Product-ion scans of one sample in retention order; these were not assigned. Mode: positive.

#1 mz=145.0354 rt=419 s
72.009,287 81.015,1769 90.020,1182 97.008,518 100.112,374 104.009,428 121.966,568 122.019,10000 145.035,355

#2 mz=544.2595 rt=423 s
53.031,275 69.922,318 187.817,394 382.159,484 406.160,675 408.175,3618 422.155,466 424.172,1302 426.186,10000 440.162,1182 444.198,2625 462.207,3730

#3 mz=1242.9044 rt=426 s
58.904,318 63.074,392 91.890,635 258.923,485 267.213,422 293.743,459 320.164,463 355.264,10000 373.274,6743 426.322,2345 463.538,594 973.134,533 1186.509,567

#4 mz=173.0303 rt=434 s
99.003,946 104.009,215 122.019,5566 132.004,3303 150.014,10000 173.031,327

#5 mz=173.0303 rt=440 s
99.003,934 122.019,5288 132.004,3254 150.014,10000 173.030,424

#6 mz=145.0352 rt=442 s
60.958,257 72.009,264 81.015,2017 90.020,1373 97.008,490 100.112,593 104.009,388 121.966,711 122.019,10000 145.035,449

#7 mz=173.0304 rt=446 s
99.003,896 122.019,5273 132.004,3606 150.014,10000 173.030,352

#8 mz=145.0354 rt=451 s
60.958,223 72.009,293 81.015,1879 90.020,1360 97.008,533 100.112,456 104.009,406 121.966,720 122.019,10000 145.036,415

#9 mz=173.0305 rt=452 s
99.003,822 122.019,4993 132.004,3047 150.014,10000 173.030,388

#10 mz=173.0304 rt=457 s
99.003,892 122.019,5171 132.004,3357 150.014,10000 173.030,340

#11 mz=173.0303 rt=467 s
99.003,841 122.019,5386 132.004,3335 150.014,10000 173.030,362

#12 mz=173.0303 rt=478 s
99.003,1030 122.019,5088 132.004,3530 145.035,211 150.014,10000 173.030,395

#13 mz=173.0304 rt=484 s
99.003,845 122.019,5718 132.004,3516 150.014,10000 173.030,451

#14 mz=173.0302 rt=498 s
99.003,811 122.019,5615 132.004,3333 145.035,216 150.014,10000 173.030,443

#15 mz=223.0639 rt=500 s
81.070,242 109.101,278 112.967,562 117.925,230 121.101,335 135.117,324 136.111,223 140.962,975 149.024,1011 158.972,1332 176.981,8506 177.128,365 181.986,1278 194.991,1323 199.997,10000 205.123,351 223.064,3206

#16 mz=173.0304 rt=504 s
99.003,972 104.008,222 122.019,5522 132.004,3430 145.035,230 150.014,10000 173.030,436

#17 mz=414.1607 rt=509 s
86.934,656 91.887,764 215.142,598 262.029,623 275.073,702 288.081,1466 290.096,1655 292.039,629 304.113,1133 306.093,750 308.071,941 326.080,1372 332.107,8359 335.094,1957 350.118,10000 368.129,2817 373.133,4866 382.108,1165

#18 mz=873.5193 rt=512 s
297.102,230 317.142,834 335.153,10000 353.164,2644 358.170,434 539.269,358 595.331,1558

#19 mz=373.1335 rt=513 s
57.070,1427 235.045,1472 249.991,1060 284.268,2307 288.081,3008 290.096,2124 291.107,1066 292.039,1322 304.112,1927 308.071,1205 326.081,2345 332.108,8496 332.147,1164 335.094,3083 350.118,10000 355.264,3582 368.128,2101 373.131,1210

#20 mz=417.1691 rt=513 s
106.855,448 120.089,497 133.064,514 196.937,563 233.048,1382 235.063,439 237.042,927 249.043,566 251.058,883 289.109,735 291.127,3809 293.104,573 307.121,684 317.116,598 321.099,791 335.154,1053 353.126,10000 376.143,723

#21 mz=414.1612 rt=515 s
220.989,470 248.049,718 262.031,513 275.074,779 288.081,1385 290.097,1848 292.039,616 304.112,1234 308.072,1180 319.102,552 326.082,1188 332.107,7954 335.095,2656 350.118,10000 368.129,2244 373.090,742 373.134,4597 382.109,1170

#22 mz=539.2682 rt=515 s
279.091,1342 297.102,803 317.141,624 335.153,10000 353.164,2412 358.169,474 483.205,300 539.270,1273

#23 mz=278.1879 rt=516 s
55.935,399 57.070,516 147.081,350 169.933,379 183.912,657 201.923,457 213.923,4255 213.944,218 219.175,436 221.118,214 231.934,785 236.939,793 263.135,206 263.164,10000 263.194,219 278.188,3198

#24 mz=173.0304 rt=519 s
99.003,922 122.019,5352 132.004,3210 150.014,10000 173.030,388

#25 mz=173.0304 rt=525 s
99.003,859 104.008,219 122.019,5557 132.004,3501 150.014,10000 173.030,458

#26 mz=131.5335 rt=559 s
78.999,434 87.004,469 88.004,10000 97.010,6587 106.015,449 111.020,903 113.964,318 115.964,3633 116.972,474

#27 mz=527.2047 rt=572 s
57.070,643 71.086,625 78.921,437 89.060,1130 90.063,506 133.086,1326 225.061,622 339.014,632 437.933,823 527.204,10000

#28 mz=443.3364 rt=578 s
57.071,360 115.097,205 121.102,213 123.118,198 138.042,189 162.128,225 165.089,5107 181.120,2053 190.123,341 201.164,221 208.134,265 236.128,713 254.139,1049 278.743,220 297.205,782 310.202,349 325.236,558 443.335,10000

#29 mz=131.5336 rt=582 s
78.999,331 87.004,464 88.004,10000 97.010,6421 106.015,355 111.020,988 113.964,381 115.964,3462 116.972,539

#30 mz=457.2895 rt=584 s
85.904,114 89.104,144 91.060,120 162.128,202 169.027,136 181.122,1009 185.824,129 193.050,138 208.134,1053 211.061,272 226.144,1262 268.155,380 457.293,10000

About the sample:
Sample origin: Mus musculus
Instrument: Q Exactive
Preparation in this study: Microflow LC on a Q Exactive.
Study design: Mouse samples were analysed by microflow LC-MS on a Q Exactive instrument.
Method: microflow LC, Q Exactive
Data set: 07192021 samples QE data
